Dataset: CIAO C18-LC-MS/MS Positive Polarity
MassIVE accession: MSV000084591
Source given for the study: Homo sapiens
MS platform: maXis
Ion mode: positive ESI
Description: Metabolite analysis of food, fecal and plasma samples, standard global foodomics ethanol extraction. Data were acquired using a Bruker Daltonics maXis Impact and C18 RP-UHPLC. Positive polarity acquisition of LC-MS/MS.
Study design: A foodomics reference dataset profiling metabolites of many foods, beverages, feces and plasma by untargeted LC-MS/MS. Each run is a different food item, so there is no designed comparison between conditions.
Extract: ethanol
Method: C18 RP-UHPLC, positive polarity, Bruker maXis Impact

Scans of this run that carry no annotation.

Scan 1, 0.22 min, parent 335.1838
| m/z | rel. int. |
|---|---|
| 80.948 | 999 |
| 82.945 | 374 |
| 90.978 | 296 |
| 104.991 | 53 |
| 120.003 | 63 |
| 138.906 | 96 |
| 140.072 | 63 |
| 140.903 | 77 |
| 150.014 | 110 |
| 159.048 | 54 |
| 164.033 | 53 |
| 172.975 | 65 |
| 177.062 | 87 |
| 191.070 | 58 |
| 200.043 | 54 |
| 203.054 | 172 |
| 206.892 | 165 |
| 208.889 | 170 |
| 214.010 | 72 |
| 216.920 | 126 |
| 219.085 | 74 |
| 220.067 | 66 |
| 277.144 | 84 |
| 280.088 | 48 |
| 333.167 | 62 |
| 335.181 | 72 |

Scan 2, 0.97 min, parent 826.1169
| m/z | rel. int. |
|---|---|
| 159.092 | 24 |
| 188.070 | 341 |
| 189.075 | 39 |
| 205.097 | 112 |
| 209.076 | 50 |
| 622.029 | 999 |
| 623.031 | 144 |
| 624.033 | 42 |

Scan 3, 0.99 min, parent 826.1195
| m/z | rel. int. |
|---|---|
| 188.071 | 377 |
| 189.074 | 59 |
| 205.097 | 135 |
| 209.077 | 29 |
| 622.028 | 999 |
| 623.035 | 157 |
| 624.031 | 21 |

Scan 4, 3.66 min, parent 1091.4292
| m/z | rel. int. |
|---|---|
| 244.092 | 128 |
| 344.116 | 102 |
| 373.139 | 119 |
| 382.173 | 172 |
| 430.160 | 71 |
| 463.190 | 73 |
| 480.186 | 70 |
| 488.161 | 129 |
| 497.196 | 233 |
| 566.223 | 69 |
| 567.202 | 74 |
| 583.245 | 74 |
| 585.184 | 85 |
| 594.217 | 192 |
| 595.229 | 128 |
| 611.241 | 243 |
| 612.235 | 167 |
| 706.237 | 76 |
| 710.254 | 90 |
| 722.267 | 129 |
| 723.268 | 132 |
| 724.276 | 101 |
| 740.282 | 999 |
| 741.284 | 450 |
| 742.291 | 148 |
| 807.272 | 88 |
| 852.295 | 155 |
| 853.306 | 135 |
| 869.326 | 356 |
| 870.316 | 166 |
| 909.308 | 69 |
| 926.364 | 130 |
| 928.343 | 72 |
| 1073.418 | 182 |
| 1074.407 | 178 |
| 1091.423 | 112 |

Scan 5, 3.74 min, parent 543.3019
| m/z | rel. int. |
|---|---|
| 89.061 | 114 |
| 111.044 | 89 |
| 123.043 | 79 |
| 129.057 | 74 |
| 133.084 | 90 |
| 177.112 | 63 |
| 181.086 | 85 |
| 193.082 | 78 |
| 197.082 | 101 |
| 223.096 | 56 |
| 225.070 | 68 |
| 227.057 | 56 |
| 237.106 | 78 |
| 241.045 | 58 |
| 246.072 | 54 |
| 267.120 | 64 |
| 269.133 | 61 |
| 281.140 | 125 |
| 295.115 | 84 |
| 295.152 | 74 |
| 313.161 | 86 |
| 325.160 | 58 |
| 541.261 | 999 |

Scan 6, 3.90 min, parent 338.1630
| m/z | rel. int. |
|---|---|
| 101.059 | 352 |
| 121.101 | 318 |
| 125.024 | 307 |
| 133.102 | 501 |
| 139.003 | 554 |
| 179.105 | 468 |
| 183.062 | 535 |
| 191.069 | 415 |
| 208.107 | 322 |
| 209.079 | 999 |
| 311.113 | 296 |

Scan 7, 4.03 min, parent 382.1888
| m/z | rel. int. |
|---|---|
| 69.035 | 74 |
| 87.046 | 57 |
| 89.059 | 60 |
| 145.014 | 48 |
| 175.054 | 54 |
| 189.040 | 101 |
| 195.098 | 49 |
| 197.083 | 51 |
| 209.078 | 64 |
| 233.071 | 128 |
| 260.103 | 59 |
| 287.148 | 50 |
| 293.135 | 60 |
| 323.147 | 65 |
| 347.167 | 86 |
| 350.173 | 47 |
| 375.194 | 78 |
| 379.180 | 108 |
| 379.679 | 95 |
| 380.181 | 50 |
| 382.189 | 999 |

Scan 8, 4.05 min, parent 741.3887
| m/z | rel. int. |
|---|---|
| 197.077 | 6 |
| 271.112 | 6 |
| 427.191 | 6 |
| 721.422 | 5 |
| 741.388 | 999 |

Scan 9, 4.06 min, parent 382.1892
| m/z | rel. int. |
|---|---|
| 121.066 | 141 |
| 123.042 | 352 |
| 123.080 | 305 |
| 140.999 | 158 |
| 145.016 | 149 |
| 179.067 | 194 |
| 181.081 | 187 |
| 188.016 | 180 |
| 209.082 | 185 |
| 223.090 | 174 |
| 237.106 | 156 |
| 382.187 | 999 |

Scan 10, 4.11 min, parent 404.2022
| m/z | rel. int. |
|---|---|
| 85.030 | 36 |
| 89.061 | 46 |
| 99.047 | 56 |
| 123.041 | 52 |
| 123.080 | 35 |
| 125.020 | 35 |
| 137.057 | 40 |
| 155.069 | 56 |
| 183.066 | 83 |
| 197.081 | 34 |
| 204.078 | 34 |
| 233.071 | 54 |
| 245.066 | 34 |
| 255.121 | 102 |
| 303.144 | 36 |
| 305.153 | 56 |
| 347.163 | 61 |
| 349.185 | 78 |
| 375.199 | 36 |
| 391.190 | 70 |
| 393.207 | 71 |
| 401.194 | 106 |
| 401.702 | 68 |
| 404.201 | 999 |

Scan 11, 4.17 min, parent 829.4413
| m/z | rel. int. |
|---|---|
| 209.080 | 35 |
| 283.112 | 12 |
| 413.176 | 8 |
| 419.186 | 10 |
| 459.216 | 10 |
| 517.229 | 8 |
| 829.441 | 999 |

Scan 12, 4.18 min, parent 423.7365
| m/z | rel. int. |
|---|---|
| 89.060 | 607 |
| 99.044 | 524 |
| 111.043 | 457 |
| 123.081 | 446 |
| 127.078 | 314 |
| 133.086 | 435 |
| 137.059 | 346 |
| 139.006 | 303 |
| 161.064 | 475 |
| 189.048 | 278 |
| 233.073 | 574 |
| 235.131 | 271 |
| 237.116 | 307 |
| 251.091 | 485 |
| 251.125 | 510 |
| 265.100 | 535 |
| 277.098 | 418 |
| 331.174 | 307 |
| 347.167 | 293 |
| 349.179 | 392 |
| 365.156 | 282 |
| 375.197 | 999 |
| 391.195 | 582 |
| 393.206 | 493 |
| 401.191 | 807 |
| 421.224 | 592 |
| 421.828 | 296 |

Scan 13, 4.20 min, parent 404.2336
| m/z | rel. int. |
|---|---|
| 87.043 | 319 |
| 89.060 | 999 |
| 99.044 | 713 |
| 109.069 | 435 |
| 111.044 | 394 |
| 123.044 | 572 |
| 133.083 | 431 |
| 137.059 | 638 |
| 139.006 | 646 |
| 151.076 | 336 |
| 165.052 | 696 |
| 169.084 | 402 |
| 183.062 | 373 |
| 189.041 | 485 |
| 197.076 | 680 |
| 233.066 | 489 |
| 255.121 | 709 |
| 256.121 | 609 |
| 277.094 | 477 |
| 381.188 | 394 |

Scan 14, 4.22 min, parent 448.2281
| m/z | rel. int. |
|---|---|
| 87.046 | 13 |
| 89.059 | 12 |
| 99.044 | 24 |
| 101.059 | 12 |
| 111.043 | 30 |
| 123.082 | 19 |
| 131.073 | 11 |
| 133.083 | 13 |
| 139.007 | 14 |
| 145.017 | 11 |
| 153.090 | 11 |
| 155.068 | 13 |
| 177.108 | 12 |
| 189.043 | 18 |
| 209.075 | 12 |
| 233.071 | 23 |
| 255.117 | 11 |
| 260.113 | 11 |
| 282.119 | 10 |
| 289.143 | 17 |
| 303.138 | 18 |
| 305.161 | 22 |
| 331.168 | 13 |
| 347.167 | 27 |
| 349.182 | 32 |
| 375.199 | 19 |
| 391.194 | 16 |
| 393.206 | 19 |
| 419.224 | 21 |
| 433.199 | 14 |
| 435.218 | 37 |
| 437.242 | 33 |
| 445.219 | 78 |
| 445.726 | 35 |
| 446.221 | 10 |
| 448.227 | 999 |

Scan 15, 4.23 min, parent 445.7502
| m/z | rel. int. |
|---|---|
| 69.032 | 362 |
| 89.057 | 297 |
| 97.066 | 450 |
| 99.043 | 593 |
| 101.060 | 509 |
| 109.064 | 417 |
| 111.043 | 373 |
| 117.053 | 289 |
| 123.043 | 813 |
| 133.087 | 637 |
| 139.007 | 293 |
| 143.065 | 315 |
| 177.022 | 373 |
| 179.068 | 461 |
| 179.105 | 289 |
| 183.061 | 410 |
| 195.101 | 370 |
| 199.096 | 483 |
| 207.098 | 293 |
| 209.080 | 681 |
| 223.089 | 436 |
| 233.066 | 586 |
| 255.121 | 381 |
| 261.133 | 414 |
| 283.116 | 461 |
| 285.133 | 340 |
| 305.158 | 476 |
| 347.166 | 535 |
| 349.185 | 535 |
| 375.195 | 590 |
| 391.190 | 425 |
| 393.206 | 999 |
| 423.198 | 289 |
| 435.213 | 681 |
| 437.235 | 505 |

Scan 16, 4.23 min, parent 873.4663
| m/z | rel. int. |
|---|---|
| 123.044 | 12 |
| 173.092 | 11 |
| 209.076 | 11 |
| 255.118 | 18 |
| 413.176 | 15 |
| 420.189 | 12 |
| 441.247 | 11 |
| 477.233 | 16 |
| 499.155 | 11 |
| 501.237 | 11 |
| 732.267 | 11 |
| 873.467 | 999 |

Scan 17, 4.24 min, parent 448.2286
| m/z | rel. int. |
|---|---|
| 89.061 | 78 |
| 97.066 | 43 |
| 107.086 | 36 |
| 109.063 | 36 |
| 123.041 | 29 |
| 133.086 | 70 |
| 137.023 | 31 |
| 139.005 | 40 |
| 139.072 | 30 |
| 169.083 | 32 |
| 171.032 | 38 |
| 177.105 | 38 |
| 189.050 | 39 |
| 195.036 | 29 |
| 197.084 | 28 |
| 207.056 | 28 |
| 227.064 | 30 |
| 233.072 | 72 |
| 237.111 | 36 |
| 251.123 | 41 |
| 259.049 | 29 |
| 277.100 | 47 |
| 283.088 | 27 |
| 331.171 | 27 |
| 393.193 | 30 |
| 435.231 | 48 |
| 437.231 | 27 |
| 445.217 | 118 |
| 446.224 | 30 |
| 448.228 | 999 |

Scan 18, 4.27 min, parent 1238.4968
| m/z | rel. int. |
|---|---|
| 230.077 | 84 |
| 244.093 | 104 |
| 354.176 | 87 |
| 373.136 | 125 |
| 382.172 | 180 |
| 430.158 | 110 |
| 497.198 | 394 |
| 498.203 | 83 |
| 499.216 | 100 |
| 566.222 | 97 |
| 594.217 | 98 |
| 611.244 | 321 |
| 612.239 | 150 |
| 628.264 | 78 |
| 722.276 | 122 |
| 723.262 | 213 |
| 740.285 | 999 |
| 741.287 | 411 |
| 742.294 | 191 |
| 851.314 | 87 |
| 852.305 | 201 |
| 853.298 | 94 |
| 869.327 | 432 |
| 870.325 | 237 |
| 871.327 | 92 |
| 908.338 | 78 |
| 909.325 | 254 |
| 910.326 | 99 |
| 926.348 | 447 |
| 927.350 | 195 |
| 1045.423 | 110 |
| 1073.417 | 430 |
| 1074.421 | 262 |
| 1075.424 | 94 |
| 1221.477 | 75 |
| 1238.492 | 111 |

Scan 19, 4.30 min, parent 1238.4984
| m/z | rel. int. |
|---|---|
| 354.173 | 129 |
| 373.136 | 155 |
| 382.173 | 215 |
| 417.180 | 85 |
| 430.156 | 107 |
| 471.133 | 80 |
| 488.162 | 79 |
| 497.200 | 189 |
| 499.215 | 91 |
| 577.220 | 84 |
| 594.218 | 78 |
| 611.241 | 474 |
| 612.239 | 202 |
| 722.275 | 142 |
| 723.264 | 210 |
| 724.258 | 114 |
| 740.287 | 999 |
| 741.282 | 573 |
| 742.299 | 161 |
| 743.283 | 101 |
| 852.307 | 214 |
| 853.307 | 95 |
| 869.328 | 438 |
| 870.319 | 148 |
| 891.311 | 85 |
| 909.326 | 267 |
| 910.322 | 158 |
| 926.351 | 431 |
| 927.346 | 341 |
| 1045.424 | 127 |
| 1046.421 | 84 |
| 1073.420 | 424 |
| 1074.413 | 186 |
| 1075.412 | 81 |
| 1221.452 | 86 |
| 1238.500 | 97 |

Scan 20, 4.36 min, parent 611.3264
| m/z | rel. int. |
|---|---|
| 87.045 | 21 |
| 89.060 | 104 |
| 99.045 | 17 |
| 111.046 | 19 |
| 113.061 | 11 |
| 131.070 | 12 |
| 133.086 | 163 |
| 137.060 | 23 |
| 155.072 | 23 |
| 175.094 | 11 |
| 177.111 | 52 |
| 181.083 | 12 |
| 195.123 | 17 |
| 197.078 | 14 |
| 199.095 | 23 |
| 209.077 | 11 |
| 221.137 | 17 |
| 239.145 | 11 |
| 261.133 | 17 |
| 283.177 | 17 |
| 287.150 | 12 |
| 295.116 | 17 |
| 305.155 | 18 |
| 311.083 | 32 |
| 323.142 | 12 |
| 325.159 | 13 |
| 333.059 | 34 |
| 349.181 | 13 |
| 393.207 | 26 |
| 437.237 | 22 |
| 481.259 | 19 |
| 608.316 | 142 |
| 608.818 | 82 |
| 609.319 | 40 |
| 609.817 | 19 |
| 611.325 | 999 |

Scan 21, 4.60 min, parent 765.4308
| m/z | rel. int. |
|---|---|
| 87.043 | 100 |
| 89.060 | 721 |
| 90.065 | 50 |
| 95.051 | 55 |
| 111.042 | 79 |
| 131.071 | 111 |
| 133.086 | 999 |
| 134.092 | 65 |
| 137.061 | 87 |
| 155.069 | 108 |
| 166.091 | 72 |
| 175.097 | 90 |
| 177.112 | 364 |
| 197.079 | 46 |
| 199.097 | 56 |
| 239.149 | 47 |
| 243.121 | 77 |
| 255.119 | 48 |
| 261.134 | 55 |
| 283.172 | 65 |
| 287.147 | 72 |
| 305.160 | 63 |
| 331.174 | 94 |
| 349.186 | 114 |
| 350.188 | 50 |
| 393.207 | 138 |
| 419.221 | 65 |
| 437.238 | 96 |
| 463.257 | 73 |
| 481.258 | 106 |
| 482.262 | 69 |
| 525.286 | 185 |
| 569.318 | 116 |
| 762.406 | 598 |
| 762.908 | 398 |
| 763.412 | 165 |

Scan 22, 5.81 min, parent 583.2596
| m/z | rel. int. |
|---|---|
| 97.065 | 67 |
| 123.042 | 150 |
| 123.079 | 91 |
| 135.082 | 57 |
| 137.058 | 88 |
| 139.008 | 57 |
| 163.075 | 67 |
| 179.067 | 80 |
| 181.085 | 114 |
| 193.081 | 63 |
| 195.099 | 145 |
| 209.079 | 215 |
| 223.098 | 127 |
| 225.077 | 56 |
| 249.111 | 55 |
| 251.126 | 79 |
| 255.117 | 104 |
| 267.118 | 100 |
| 271.116 | 89 |
| 281.135 | 86 |
| 293.136 | 71 |
| 295.116 | 91 |
| 297.124 | 999 |
| 298.130 | 150 |
| 299.134 | 118 |
| 307.149 | 57 |
| 311.148 | 85 |
| 323.142 | 115 |
| 325.128 | 71 |
| 335.181 | 56 |
| 339.143 | 54 |
| 341.157 | 76 |
| 369.151 | 58 |
| 381.188 | 53 |
| 558.024 | 88 |
| 583.257 | 727 |

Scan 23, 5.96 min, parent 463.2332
| m/z | rel. int. |
|---|---|
| 93.071 | 43 |
| 95.012 | 47 |
| 97.066 | 113 |
| 99.045 | 48 |
| 123.042 | 91 |
| 123.080 | 77 |
| 125.097 | 42 |
| 131.031 | 66 |
| 137.096 | 42 |
| 139.007 | 52 |
| 139.076 | 42 |
| 141.019 | 321 |
| 149.059 | 141 |
| 163.075 | 104 |
| 165.090 | 159 |
| 179.106 | 49 |
| 181.084 | 53 |
| 183.064 | 43 |
| 189.094 | 56 |
| 191.107 | 999 |
| 192.110 | 103 |
| 203.105 | 55 |
| 205.122 | 492 |
| 206.126 | 69 |
| 217.122 | 393 |
| 218.124 | 71 |
| 219.134 | 46 |
| 227.142 | 42 |
| 231.142 | 44 |
| 237.112 | 72 |
| 245.152 | 184 |
| 285.199 | 40 |
| 287.199 | 220 |
| 288.202 | 78 |
| 297.183 | 58 |
| 463.237 | 58 |

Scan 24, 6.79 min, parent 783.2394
| m/z | rel. int. |
|---|---|
| 97.063 | 20 |
| 123.041 | 30 |
| 123.079 | 28 |
| 137.058 | 30 |
| 181.085 | 24 |
| 184.073 | 999 |
| 185.078 | 49 |
| 193.083 | 26 |
| 197.078 | 20 |
| 209.081 | 24 |
| 239.127 | 22 |
| 311.150 | 20 |
| 329.156 | 23 |
| 783.240 | 573 |

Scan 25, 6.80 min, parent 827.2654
| m/z | rel. int. |
|---|---|
| 104.107 | 56 |
| 123.042 | 140 |
| 123.082 | 40 |
| 137.059 | 128 |
| 153.088 | 58 |
| 179.105 | 46 |
| 181.082 | 47 |
| 184.075 | 93 |
| 193.086 | 56 |
| 195.098 | 62 |
| 197.081 | 42 |
| 209.080 | 99 |
| 223.095 | 67 |
| 235.129 | 46 |
| 237.111 | 65 |
| 253.105 | 38 |
| 255.118 | 41 |
| 267.121 | 53 |
| 283.112 | 40 |
| 295.148 | 46 |
| 323.148 | 42 |
| 341.159 | 38 |
| 387.201 | 43 |
| 393.191 | 48 |
| 411.198 | 44 |
| 423.203 | 48 |
| 425.214 | 42 |
| 431.201 | 44 |
| 443.225 | 68 |
| 483.251 | 77 |
| 485.232 | 46 |
| 520.336 | 52 |
| 542.322 | 44 |
| 823.424 | 44 |
| 825.425 | 42 |
| 827.265 | 999 |

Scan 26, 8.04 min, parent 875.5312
| m/z | rel. int. |
|---|---|
| 89.059 | 39 |
| 123.041 | 79 |
| 123.081 | 34 |
| 125.059 | 40 |
| 133.085 | 135 |
| 137.057 | 59 |
| 139.073 | 31 |
| 177.113 | 54 |
| 179.068 | 44 |
| 179.105 | 32 |
| 184.073 | 127 |
| 193.086 | 35 |
| 195.099 | 49 |
| 211.092 | 35 |
| 237.107 | 54 |
| 253.103 | 59 |
| 253.141 | 36 |
| 255.122 | 60 |
| 265.256 | 39 |
| 269.137 | 35 |
| 309.278 | 453 |
| 310.283 | 110 |
| 311.148 | 67 |
| 325.165 | 48 |
| 443.220 | 50 |
| 455.222 | 38 |
| 463.252 | 34 |
| 473.238 | 31 |
| 477.232 | 40 |
| 485.239 | 31 |
| 517.260 | 37 |
| 569.313 | 45 |
| 873.023 | 47 |
| 873.459 | 50 |
| 873.519 | 30 |
| 875.525 | 999 |

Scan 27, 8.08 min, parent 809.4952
| m/z | rel. int. |
|---|---|
| 133.086 | 30 |
| 184.073 | 999 |
| 185.076 | 60 |
| 309.279 | 110 |
| 310.282 | 27 |
| 809.489 | 182 |

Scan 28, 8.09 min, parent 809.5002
| m/z | rel. int. |
|---|---|
| 133.086 | 31 |
| 184.073 | 999 |
| 185.076 | 66 |
| 309.278 | 128 |
| 310.282 | 27 |
| 806.568 | 29 |
| 807.572 | 22 |
| 809.490 | 175 |

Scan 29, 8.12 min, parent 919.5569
| m/z | rel. int. |
|---|---|
| 97.064 | 98 |
| 99.046 | 45 |
| 121.100 | 51 |
| 123.042 | 107 |
| 123.079 | 65 |
| 133.085 | 159 |
| 137.058 | 59 |
| 181.083 | 67 |
| 195.096 | 86 |
| 197.082 | 104 |
| 209.081 | 103 |
| 211.093 | 78 |
| 235.128 | 83 |
| 237.114 | 73 |
| 251.127 | 63 |
| 253.103 | 88 |
| 255.117 | 74 |
| 309.279 | 569 |
| 310.281 | 118 |
| 311.149 | 54 |
| 341.161 | 48 |
| 425.218 | 62 |
| 443.224 | 47 |
| 459.214 | 47 |
| 461.232 | 51 |
| 473.237 | 53 |
| 485.238 | 44 |
| 499.253 | 48 |
| 507.284 | 45 |
| 622.030 | 59 |
| 831.999 | 47 |
| 916.540 | 64 |
| 917.042 | 54 |
| 917.469 | 71 |
| 917.553 | 47 |
| 919.550 | 999 |

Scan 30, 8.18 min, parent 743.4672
| m/z | rel. int. |
|---|---|
| 89.061 | 126 |
| 123.041 | 266 |
| 123.079 | 193 |
| 133.086 | 163 |
| 137.057 | 216 |
| 165.088 | 107 |
| 179.106 | 137 |
| 181.085 | 149 |
| 183.064 | 86 |
| 184.074 | 999 |
| 195.099 | 155 |
| 197.077 | 180 |
| 209.080 | 151 |
| 223.092 | 158 |
| 237.112 | 189 |
| 251.125 | 125 |
| 253.102 | 92 |
| 255.119 | 240 |
| 269.134 | 88 |
| 295.149 | 101 |
| 309.279 | 915 |
| 310.283 | 184 |
| 311.145 | 126 |
| 329.155 | 135 |
| 337.170 | 88 |
| 367.171 | 85 |
| 369.187 | 141 |
| 371.166 | 89 |
| 381.183 | 102 |
| 385.185 | 179 |
| 387.197 | 125 |
| 397.182 | 130 |
| 413.176 | 87 |
| 427.231 | 86 |
| 483.256 | 92 |
| 740.444 | 90 |

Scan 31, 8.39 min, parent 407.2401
| m/z | rel. int. |
|---|---|
| 97.064 | 52 |
| 109.064 | 77 |
| 111.045 | 72 |
| 113.061 | 42 |
| 115.076 | 55 |
| 123.042 | 116 |
| 123.083 | 73 |
| 124.086 | 60 |
| 135.081 | 62 |
| 137.094 | 115 |
| 137.132 | 101 |
| 139.006 | 45 |
| 147.115 | 65 |
| 153.053 | 53 |
| 165.089 | 57 |
| 167.143 | 51 |
| 179.108 | 47 |
| 181.084 | 43 |
| 184.073 | 123 |
| 205.088 | 42 |
| 223.095 | 49 |
| 233.113 | 50 |
| 235.132 | 45 |
| 237.113 | 42 |
| 263.124 | 43 |
| 279.119 | 54 |
| 291.153 | 54 |
| 293.137 | 43 |
| 347.255 | 48 |
| 349.195 | 82 |
| 350.166 | 46 |
| 351.180 | 45 |
| 363.175 | 47 |
| 405.223 | 50 |
| 405.293 | 94 |
| 407.240 | 999 |

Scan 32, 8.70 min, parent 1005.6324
| m/z | rel. int. |
|---|---|
| 97.066 | 25 |
| 99.045 | 20 |
| 111.081 | 20 |
| 123.043 | 36 |
| 123.080 | 27 |
| 137.094 | 20 |
| 157.087 | 27 |
| 184.072 | 44 |
| 195.099 | 31 |
| 197.078 | 30 |
| 209.081 | 35 |
| 211.095 | 46 |
| 221.119 | 21 |
| 223.093 | 25 |
| 237.113 | 21 |
| 251.126 | 22 |
| 253.102 | 23 |
| 255.121 | 36 |
| 307.148 | 19 |
| 309.278 | 30 |
| 310.281 | 43 |
| 313.169 | 21 |
| 323.153 | 19 |
| 367.169 | 20 |
| 369.192 | 25 |
| 459.220 | 24 |
| 497.260 | 22 |
| 511.249 | 31 |
| 515.249 | 24 |
| 529.259 | 18 |
| 531.277 | 24 |
| 573.293 | 25 |
| 575.302 | 27 |
| 622.037 | 25 |
| 1003.509 | 28 |
| 1005.633 | 999 |

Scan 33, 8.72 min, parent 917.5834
| m/z | rel. int. |
|---|---|
| 97.064 | 17 |
| 123.043 | 33 |
| 123.079 | 15 |
| 137.058 | 16 |
| 137.095 | 15 |
| 163.074 | 16 |
| 179.067 | 14 |
| 181.084 | 38 |
| 193.084 | 14 |
| 195.099 | 22 |
| 197.077 | 29 |
| 209.078 | 29 |
| 237.110 | 32 |
| 251.090 | 13 |
| 251.131 | 16 |
| 253.104 | 26 |
| 255.122 | 18 |
| 265.103 | 14 |
| 267.126 | 16 |
| 271.116 | 13 |
| 285.127 | 13 |
| 309.280 | 21 |
| 311.144 | 21 |
| 351.173 | 14 |
| 403.189 | 14 |
| 441.209 | 17 |
| 443.226 | 18 |
| 473.231 | 16 |
| 485.241 | 14 |
| 497.233 | 13 |
| 499.252 | 16 |
| 513.236 | 13 |
| 541.263 | 15 |
| 557.286 | 13 |
| 571.269 | 14 |
| 917.582 | 999 |

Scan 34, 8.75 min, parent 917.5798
| m/z | rel. int. |
|---|---|
| 97.066 | 53 |
| 99.045 | 44 |
| 123.042 | 117 |
| 123.079 | 48 |
| 137.057 | 74 |
| 139.072 | 53 |
| 164.080 | 50 |
| 165.052 | 42 |
| 181.082 | 155 |
| 184.067 | 49 |
| 195.100 | 109 |
| 197.078 | 93 |
| 209.079 | 60 |
| 211.093 | 124 |
| 223.092 | 54 |
| 235.132 | 58 |
| 237.110 | 61 |
| 251.126 | 54 |
| 253.105 | 87 |
| 255.123 | 73 |
| 267.121 | 53 |
| 269.138 | 49 |
| 295.148 | 54 |
| 309.165 | 62 |
| 309.277 | 199 |
| 329.158 | 51 |
| 341.146 | 42 |
| 355.177 | 42 |
| 403.196 | 45 |
| 443.226 | 45 |
| 457.206 | 48 |
| 461.234 | 49 |
| 499.257 | 63 |
| 915.464 | 56 |
| 915.614 | 46 |
| 917.581 | 999 |

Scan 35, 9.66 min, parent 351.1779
| m/z | rel. int. |
|---|---|
| 86.097 | 107 |
| 91.054 | 38 |
| 111.080 | 40 |
| 121.100 | 56 |
| 123.041 | 43 |
| 123.079 | 121 |
| 123.117 | 39 |
| 125.000 | 121 |
| 125.098 | 43 |
| 135.114 | 43 |
| 137.094 | 45 |
| 139.074 | 44 |
| 163.073 | 72 |
| 181.082 | 71 |
| 184.073 | 999 |
| 185.076 | 49 |
| 193.083 | 75 |
| 209.076 | 80 |
| 221.081 | 53 |
| 221.117 | 43 |
| 223.092 | 61 |
| 233.115 | 38 |
| 235.093 | 70 |
| 235.128 | 56 |
| 237.112 | 69 |
| 247.131 | 49 |
| 251.125 | 44 |
| 263.167 | 42 |
| 264.269 | 769 |
| 265.271 | 160 |
| 277.140 | 39 |
| 291.121 | 80 |
| 291.155 | 115 |
| 293.136 | 109 |
| 349.162 | 103 |
| 351.179 | 150 |

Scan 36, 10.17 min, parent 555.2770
| m/z | rel. int. |
|---|---|
| 123.042 | 999 |
| 123.080 | 457 |
| 125.022 | 282 |
| 137.059 | 455 |
| 177.088 | 262 |
| 179.068 | 370 |
| 179.107 | 260 |
| 181.083 | 955 |
| 193.083 | 343 |
| 195.100 | 789 |
| 197.077 | 537 |
| 207.100 | 285 |
| 209.078 | 438 |
| 211.093 | 237 |
| 223.093 | 425 |
| 235.130 | 488 |
| 237.109 | 632 |
| 251.127 | 557 |
| 253.105 | 314 |
| 255.119 | 578 |
| 265.141 | 254 |
| 267.118 | 345 |
| 283.113 | 316 |
| 293.137 | 308 |
| 295.115 | 300 |
| 295.152 | 494 |
| 309.133 | 391 |
| 309.170 | 324 |
| 311.146 | 573 |
| 313.162 | 303 |
| 323.147 | 246 |
| 329.158 | 388 |
| 351.175 | 269 |
| 553.273 | 257 |
| 553.301 | 390 |
| 555.272 | 380 |

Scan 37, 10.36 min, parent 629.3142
| m/z | rel. int. |
|---|---|
| 97.066 | 210 |
| 123.042 | 578 |
| 123.081 | 230 |
| 137.057 | 362 |
| 139.075 | 316 |
| 153.052 | 163 |
| 179.066 | 195 |
| 179.104 | 145 |
| 181.083 | 408 |
| 183.064 | 324 |
| 193.083 | 255 |
| 195.100 | 250 |
| 197.079 | 288 |
| 209.080 | 364 |
| 211.094 | 183 |
| 223.094 | 243 |
| 235.131 | 200 |
| 237.109 | 392 |
| 239.090 | 154 |
| 253.107 | 216 |
| 253.141 | 144 |
| 255.119 | 515 |
| 267.121 | 182 |
| 309.128 | 150 |
| 309.168 | 141 |
| 311.145 | 360 |
| 313.162 | 421 |
| 323.148 | 307 |
| 325.163 | 226 |
| 327.139 | 205 |
| 329.158 | 999 |
| 330.159 | 214 |
| 341.157 | 264 |
| 385.183 | 155 |
| 627.528 | 466 |
| 629.316 | 175 |

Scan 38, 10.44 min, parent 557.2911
| m/z | rel. int. |
|---|---|
| 97.064 | 285 |
| 121.063 | 302 |
| 123.041 | 804 |
| 123.080 | 780 |
| 137.057 | 669 |
| 137.095 | 260 |
| 139.075 | 330 |
| 153.053 | 286 |
| 163.076 | 273 |
| 179.105 | 545 |
| 181.083 | 999 |
| 183.063 | 364 |
| 193.084 | 274 |
| 195.098 | 806 |
| 197.079 | 573 |
| 209.079 | 340 |
| 211.095 | 360 |
| 221.115 | 440 |
| 235.134 | 323 |
| 237.110 | 720 |
| 251.125 | 421 |
| 253.104 | 415 |
| 253.138 | 328 |
| 255.118 | 571 |
| 267.122 | 434 |
| 269.133 | 293 |
| 281.135 | 280 |
| 283.113 | 331 |
| 295.113 | 358 |
| 295.150 | 442 |
| 311.146 | 450 |
| 313.162 | 649 |
| 325.163 | 288 |
| 329.156 | 307 |
| 555.279 | 295 |
| 557.283 | 262 |

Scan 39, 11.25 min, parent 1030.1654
| m/z | rel. int. |
|---|---|
| 89.059 | 29 |
| 111.117 | 13 |
| 123.041 | 29 |
| 133.086 | 47 |
| 137.059 | 15 |
| 177.088 | 9 |
| 183.061 | 11 |
| 197.075 | 14 |
| 221.117 | 11 |
| 223.095 | 9 |
| 225.111 | 10 |
| 255.119 | 12 |
| 267.121 | 15 |
| 269.136 | 13 |
| 283.264 | 28 |
| 284.265 | 11 |
| 295.139 | 9 |
| 309.280 | 431 |
| 310.280 | 84 |
| 311.285 | 10 |
| 313.161 | 10 |
| 335.294 | 10 |
| 477.243 | 12 |
| 507.275 | 10 |
| 521.239 | 11 |
| 525.283 | 17 |
| 529.256 | 10 |
| 569.310 | 13 |
| 613.335 | 15 |
| 613.437 | 11 |
| 621.294 | 10 |
| 622.035 | 79 |
| 789.552 | 12 |
| 1027.666 | 15 |
| 1028.186 | 11 |
| 1030.164 | 999 |

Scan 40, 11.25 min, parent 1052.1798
| m/z | rel. int. |
|---|---|
| 81.070 | 11 |
| 89.059 | 14 |
| 97.066 | 14 |
| 113.060 | 19 |
| 123.041 | 12 |
| 123.081 | 12 |
| 131.070 | 14 |
| 133.085 | 50 |
| 137.055 | 13 |
| 142.093 | 10 |
| 177.113 | 30 |
| 253.103 | 10 |
| 271.110 | 10 |
| 283.268 | 15 |
| 309.278 | 489 |
| 310.282 | 86 |
| 353.302 | 14 |
| 381.185 | 12 |
| 481.259 | 12 |
| 525.272 | 10 |
| 569.311 | 11 |
| 613.345 | 11 |
| 622.026 | 82 |
| 623.030 | 28 |
| 789.535 | 10 |
| 1049.506 | 10 |
| 1049.693 | 22 |
| 1052.176 | 999 |
